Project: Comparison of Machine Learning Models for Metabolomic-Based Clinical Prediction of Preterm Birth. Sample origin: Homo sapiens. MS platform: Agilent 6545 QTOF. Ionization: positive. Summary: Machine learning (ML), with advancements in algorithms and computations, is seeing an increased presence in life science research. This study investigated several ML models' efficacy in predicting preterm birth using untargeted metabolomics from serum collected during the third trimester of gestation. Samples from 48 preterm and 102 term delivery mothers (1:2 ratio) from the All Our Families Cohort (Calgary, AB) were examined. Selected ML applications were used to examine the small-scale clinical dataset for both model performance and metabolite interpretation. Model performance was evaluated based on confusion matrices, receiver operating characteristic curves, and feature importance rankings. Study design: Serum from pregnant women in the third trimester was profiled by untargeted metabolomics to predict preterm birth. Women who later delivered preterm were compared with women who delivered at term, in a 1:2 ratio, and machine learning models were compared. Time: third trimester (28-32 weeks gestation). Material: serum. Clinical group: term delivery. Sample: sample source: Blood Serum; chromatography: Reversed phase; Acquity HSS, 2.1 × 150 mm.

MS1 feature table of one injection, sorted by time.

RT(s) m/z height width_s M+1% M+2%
408 785.485 1.2e3 8 - -
408 393.246 6.8e2 10 - -
408 251.125 1.2e3 8 - -
408 431.260 6.3e2 11 - -
409 249.146 1.5e3 4 - -
409 329.192 8.1e2 8 - -
409 267.120 5.9e2 14 - -
409 415.259 5.9e2 8 60 -
409 623.360 1.0e3 9 35 -
409 345.187 9.3e2 6 - -
409 217.081 6.8e2 3 - -
410 210.146 3.3e3 3 11 -
410 423.773 8.4e2 8 47 -
410 126.549 5.8e2 4 - -
410 426.250 3.1e3 9 49 -
410 448.765 1.1e3 8 - -
410 231.099 5.7e2 4 - -
410 188.164 1.3e3 4 - -
410 247.153 5.7e2 3 - -
411 585.269 6.0e2 3 - -
411 463.286 1.1e3 9 - -
411 467.799 7.4e2 7 - -
411 445.785 6.8e2 8 - -
412 68.993 1.4e3 74 - -
412 277.141 9.9e2 8 - -
412 475.286 6.8e2 9 - -
412 219.174 2.0e3 4 - -
412 667.386 9.1e2 10 - -
412 327.177 3.5e3 5 - -
412 448.263 2.6e3 9 15 -
412 336.252 5.8e2 3 - -
412 367.202 5.7e2 7 - -
413 315.177 3.7e3 4 12 -
413 470.276 2.4e3 7 38 -
413 347.158 8.9e2 3 - -
413 389.213 1.4e3 7 19 -
413 492.289 1.4e3 10 55 -
414 205.120 4.6e3 4 - -
414 369.141 1.7e3 4 - -
414 711.412 7.1e2 10 - -
414 264.159 9.2e2 4 - -
414 313.197 8.1e2 5 - -
414 301.198 2.7e3 6 15 -
414 325.161 6.4e2 9 - -
414 137.096 6.3e2 5 - -
415 230.175 2.3e3 6 12 -
415 271.151 2.0e3 5 - -
415 259.054 1.2e3 4 - -
415 507.312 5.7e2 7 - -
415 287.080 1.6e3 4 - -
415 519.312 6.7e2 19 - -
415 645.314 8.5e2 2 - -
415 427.224 5.8e2 3 - -
416 157.122 3.0e3 4 - -
416 471.193 2.7e3 3 21 -
416 298.073 2.4e3 4 16 20
416 142.056 2.3e3 5 - -
416 459.166 1.8e3 3 - -
416 259.085 1.6e3 4 - -
416 171.102 1.6e3 3 - -
416 458.159 1.6e3 3 - -
416 257.047 1.5e3 4 - -
416 274.049 1.5e3 4 23 -
416 153.091 1.4e3 4 - -
416 465.176 1.3e3 3 - -
416 238.147 1.1e3 4 - -
416 107.085 1.0e3 4 - -
416 167.065 7.7e2 5 - -
416 125.096 4.0e3 3 - -
416 132.549 1.5e3 5 - -
416 130.046 7.7e2 4 - -
416 282.101 6.7e2 5 - -
416 226.180 2.9e3 3 13 -
416 244.190 2.3e3 3 14 -
416 514.303 1.0e3 8 48 -
416 135.080 8.0e2 4 - -
416 309.061 6.5e2 5 - -
417 223.094 3.4e3 4 - -
417 241.119 1.3e3 3 - -
417 162.068 8.9e2 6 - -
417 536.316 8.9e2 8 - -
417 281.135 8.2e2 6 - -
417 295.151 2.6e3 6 13 -
417 411.227 8.7e2 10 42 -
418 251.162 9.4e2 15 - -
418 355.208 1.8e3 3 18 -
418 433.240 9.4e2 8 - -
418 158.154 1.2e3 4 - -
418 279.039 1.2e3 3 - -
418 423.199 9.2e2 5 - -
419 256.130 7.9e2 3 - -
419 313.161 1.6e3 4 - -
419 193.120 1.2e3 5 - -
419 455.253 6.4e2 9 - -
419 323.146 6.2e2 7 - -
420 359.203 1.5e3 7 - -
420 557.222 6.8e2 10 - -
420 328.247 6.3e2 3 - -
420 265.104 1.2e3 4 - -
420 403.229 6.2e2 15 - -
420 337.161 5.8e2 9 - -
421 237.109 1.4e3 5 - -
421 209.151 1.1e3 5 - -
421 477.267 6.9e2 9 - -
422 253.140 1.9e3 4 15 -
422 425.309 9.1e2 7 - -
423 442.336 1.7e3 6 29 -
423 283.151 1.4e3 5 - -
423 265.141 1.1e3 13 - -
423 233.115 1.6e3 4 - -
423 130.966 1.2e3 29 - -
424 381.187 6.2e2 8 - -
424 232.132 5.8e2 7 - -
424 158.962 2.2e3 71 - -
424 236.162 1.2e3 9 - -
424 249.146 1.4e3 10 - -
424 313.198 1.1e3 4 - -
424 292.151 1.0e3 4 - -
424 536.347 8.6e2 13 - -
425 90.008 5.9e2 74 - -
425 291.120 7.7e2 5 - -
426 81.520 3.5e3 73 - -
426 279.156 4.2e3 5 14 -
426 191.164 6.4e2 4 - -
426 251.125 1.5e3 5 - -
426 253.104 1.5e3 4 - -
426 461.271 1.3e3 14 - -
427 591.183 1.2e3 6 21 65
427 285.203 8.5e2 3 - -
427 166.075 6.1e2 9 - -
427 70.012 2.1e3 88 - -
427 311.182 1.2e3 4 - -
428 535.344 4.0e3 12 - -
428 253.177 1.8e3 4 - -
428 125.986 8.5e2 14 - -
428 279.119 6.7e2 4 - -
428 255.156 6.2e2 4 - -
428 367.219 2.7e3 8 34 -
428 585.269 8.4e2 4 - -
429 389.233 4.6e3 9 37 -
429 263.125 1.9e3 4 - -
429 712.452 1.1e3 10 24 -
429 408.767 8.7e2 9 - -
429 423.200 1.2e3 4 - -
429 142.041 1.1e3 4 - -
429 430.780 9.5e2 10 - -
429 292.188 6.9e2 4 - -
429 422.267 6.6e2 12 - -
430 411.245 4.5e3 9 36 -
430 433.260 4.0e3 11 40 -
430 117.069 7.3e2 4 - -
430 123.080 7.3e2 6 - -
430 378.241 6.4e2 10 55 -
430 282.148 6.1e2 3 - -
430 711.448 4.6e3 9 - -
430 755.475 2.7e3 8 - -
430 145.065 1.2e3 4 - -
430 238.104 6.4e2 3 - -
430 400.254 7.4e2 10 73 -
430 381.118 6.2e2 5 - -
431 185.569 2.1e3 4 - -
431 799.501 1.5e3 9 - -
431 320.183 1.1e3 4 - -
431 245.069 9.1e2 4 - -
431 219.174 8.7e2 4 - -
431 329.104 3.4e3 4 16 26
431 158.154 1.8e3 4 - -
431 382.144 1.7e3 4 - -
431 602.274 1.5e3 3 - -
431 292.211 1.4e3 4 - -
431 756.477 7.6e2 10 - -
431 153.091 5.8e2 3 - -
431 239.164 3.8e3 4 13 -
431 171.102 3.4e3 3 11 -
431 603.280 2.7e3 2 22 19
431 125.096 2.2e3 4 - -
431 615.308 2.0e3 3 27 -
431 609.291 1.6e3 3 29 -
431 889.484 1.2e3 2 34 -
431 221.153 1.2e3 4 - -
431 107.085 6.1e2 4 - -
431 355.125 6.0e2 6 - -
432 359.137 3.1e3 4 13 -
432 227.059 2.5e3 4 - -
432 328.097 2.1e3 4 - -
432 263.161 1.9e3 4 15 -
432 843.526 9.9e2 7 33 -
432 189.112 8.2e2 4 - -
432 203.094 7.4e2 5 - -
432 887.552 5.8e2 8 - -
432 455.271 3.7e3 9 38 -
432 169.594 7.2e2 4 - -
432 477.292 2.8e3 19 - -
432 648.334 2.0e3 4 34 -
432 276.129 9.4e2 5 - -
433 626.352 3.8e3 3 26 -
433 373.219 3.3e3 6 20 -
433 301.198 1.8e3 12 18 -
433 535.286 1.7e3 4 33 -
433 474.807 8.4e2 10 - -
433 353.193 8.3e2 6 - -
433 315.136 7.1e2 5 - -
433 444.280 7.8e2 10 - -
433 496.820 7.1e2 11 - -
433 456.274 6.4e2 7 - -
433 332.653 6.2e2 4 - -
433 253.140 5.9e2 7 - -
434 466.315 2.7e3 3 28 -
434 477.786 1.3e3 11 - -
434 285.166 1.1e3 6 - -
434 252.635 8.5e2 2 - -
434 488.299 2.4e3 4 29 -
434 499.298 2.3e3 9 - -
434 452.793 9.3e2 8 - -
434 412.283 6.8e2 3 - -
435 266.145 4.3e3 3 28 -
435 127.111 1.5e3 4 - -
435 320.100 1.2e3 4 - -
435 499.799 1.2e3 9 31 -
435 531.282 9.3e2 3 - -
435 369.224 5.8e2 4 - -
435 175.080 5.8e2 6 - -
436 170.083 2.1e3 4 - -
436 241.140 1.9e3 5 - -
436 347.208 1.9e3 2 36 -
436 291.156 1.3e3 7 - -
436 248.117 1.3e3 3 - -
436 375.220 8.5e2 3 - -
436 172.028 7.6e2 5 - -
436 478.350 7.1e2 3 - -
436 521.261 6.1e2 3 - -
436 109.101 6.0e2 4 - -
436 414.299 6.0e2 4 - -
436 490.221 6.0e2 3 - -
436 57.069 5.7e2 6 - -
436 345.224 2.9e3 10 - -
436 219.159 2.8e3 3 12 -
436 131.001 2.1e3 5 - -
436 521.312 1.8e3 8 - -
436 188.000 1.7e3 4 - -
436 543.324 1.3e3 9 59 -
436 150.072 9.3e2 5 - -
436 246.119 6.0e2 2 - -
436 145.122 7.8e2 4 - -
436 313.096 7.0e2 4 - -
436 217.120 5.9e2 5 - -
437 466.328 1.7e3 3 35 -
437 309.166 1.4e3 6 - -
437 327.140 7.7e2 6 - -
437 587.349 6.4e2 8 - -
437 445.276 4.5e3 6 - -
437 209.114 3.0e3 4 11 -
437 565.337 8.9e2 8 56 -
437 521.812 8.4e2 10 - -
438 91.504 1.0e3 13 - -
438 416.224 7.4e2 5 - -
438 267.155 8.4e2 6 - -
439 219.174 2.0e3 3 15 -
439 446.279 9.0e2 7 - -
439 418.235 8.7e2 9 - -
439 321.166 7.7e2 5 - -
439 350.268 6.4e2 3 - -
439 86.517 6.2e2 11 - -
439 265.177 1.9e3 9 - -
439 247.130 6.5e2 6 - -
439 433.275 4.0e3 9 - -
440 462.262 7.4e2 9 55 -
440 484.274 7.4e2 8 - -
440 440.248 9.1e2 9 - -
440 428.320 6.4e2 9 - -
440 185.154 1.3e3 9 - -
440 434.279 6.9e2 11 - -
440 506.289 6.2e2 9 - -
440 123.116 5.7e2 4 - -
441 213.146 3.5e3 4 9 -
441 90.507 2.5e3 13 - -
441 167.143 1.6e3 4 - -
441 351.176 9.8e2 4 - -
441 160.056 8.0e2 4 - -
441 378.152 6.6e2 3 - -
441 132.567 6.2e2 8 - -
441 105.033 2.9e3 4 - -
442 159.554 4.6e3 4 - -
442 323.079 2.6e3 4 14 -
442 277.083 1.1e3 5 - -
442 117.091 9.7e2 5 - -
442 95.049 9.2e2 4 - -
442 258.101 6.1e2 3 - -
442 337.198 5.8e2 8 - -
442 567.216 5.9e2 2 - -
442 390.252 1.3e3 10 - -
442 247.093 1.1e3 4 - -
442 243.055 1.1e3 3 - -
442 355.210 9.0e2 3 - -
443 84.959 1.7e3 86 - -
444 205.143 1.2e3 3 - -
444 87.044 9.8e2 3 - -
444 565.352 8.5e2 12 - -
444 296.255 6.9e2 5 - -
444 158.154 9.4e2 4 - -
445 237.109 7.5e2 6 - -
445 248.117 3.5e3 4 24 -
445 109.101 1.0e3 7 - -
445 388.088 9.6e2 4 - -
445 299.145 9.2e2 6 - -
445 533.328 6.5e2 10 - -
445 231.126 6.1e2 3 - -
446 188.000 3.7e3 6 - -
446 357.192 1.7e3 3 40 -
446 257.106 1.0e3 5 - -
446 367.172 6.1e2 9 - -
446 127.112 3.6e3 6 11 -
446 275.116 2.7e3 4 - -
446 355.194 2.2e3 3 35 -
446 481.274 2.1e3 4 - -
446 365.124 1.8e3 4 - -
446 319.083 1.6e3 5 - -
446 57.069 1.3e3 6 - -
446 245.620 1.3e3 3 - -
446 369.188 9.2e2 7 - -
446 230.248 8.9e2 6 - -
446 374.167 7.4e2 4 - -
446 577.354 5.7e2 18 - -
446 461.268 2.9e3 4 - -
446 459.292 2.6e3 4 - -
446 339.219 2.5e3 3 57 -
446 349.204 2.3e3 3 36 -
446 371.098 2.0e3 5 15 -
446 230.144 1.9e3 4 37 -
446 475.257 1.1e3 4 - -
446 325.093 8.9e2 5 - -
446 223.049 6.4e2 4 - -
446 488.226 5.8e2 3 - -
446 456.283 5.7e2 4 49 -
447 511.233 3.7e3 4 22 28
447 247.121 2.5e3 4 33 -
447 240.129 2.0e3 5 25 -
447 309.128 1.8e3 6 - -
447 145.122 1.2e3 6 - -
447 190.001 1.2e3 5 - -
447 259.137 7.9e2 3 - -
447 107.966 1.1e3 4 - -
447 356.195 8.3e2 4 - -
447 482.739 6.9e2 3 66 -
447 373.663 6.7e2 4 - -
447 251.125 2.1e3 6 14 -
447 349.156 1.1e3 5 - -
447 512.203 8.7e2 4 - -
447 366.182 7.8e2 5 - -
447 276.157 7.0e2 3 - -
447 469.239 5.9e2 4 - -
448 131.001 3.9e3 8 - -
448 150.072 2.5e3 9 18 -
448 293.172 1.9e3 8 - -
448 309.166 1.8e3 7 - -
448 615.263 8.1e2 10 - -
448 170.083 2.7e3 8 - -
448 245.115 1.8e3 4 - -
448 172.028 9.7e2 8 - -
448 325.164 8.4e2 4 - -
449 369.224 2.2e3 3 18 -
449 279.156 1.5e3 5 17 -
449 318.075 1.1e3 8 - -
449 343.207 7.0e2 7 - -
449 387.234 6.4e2 9 - -
449 289.141 2.2e3 3 17 -
449 313.197 1.5e3 6 - -
449 175.079 1.2e3 6 - -
449 385.182 7.8e2 8 - -
449 371.203 7.3e2 6 - -
449 313.097 5.8e2 8 - -
450 293.135 1.2e3 5 - -
450 315.177 1.2e3 5 - -
450 290.268 1.1e3 4 - -
450 281.135 1.0e3 7 - -
450 282.113 9.0e2 4 - -
450 359.203 1.4e3 5 - -
450 311.146 8.9e2 8 - -
450 307.151 6.7e2 11 - -
450 237.146 4.5e3 4 - -
450 259.132 6.4e2 4 - -
451 249.145 1.6e3 7 - -
451 223.169 7.2e2 5 - -
451 363.213 6.6e2 4 - -
451 243.159 1.9e3 3 - -
451 261.169 1.0e3 4 - -
451 295.187 8.8e2 8 - -
451 205.119 8.7e2 5 - -
452 211.131 2.9e3 4 - -
452 247.129 1.8e3 5 - -
452 403.229 1.5e3 6 23 -
452 277.141 1.3e3 6 - -
453 440.768 1.9e3 10 - -
453 451.288 8.4e2 10 - -
453 857.542 6.7e2 13 - -
453 484.794 1.8e3 10 - -
453 418.754 1.8e3 10 32 -
453 295.151 8.7e2 7 - -
454 481.814 1.2e3 10 51 -
454 682.441 1.0e3 10 - -
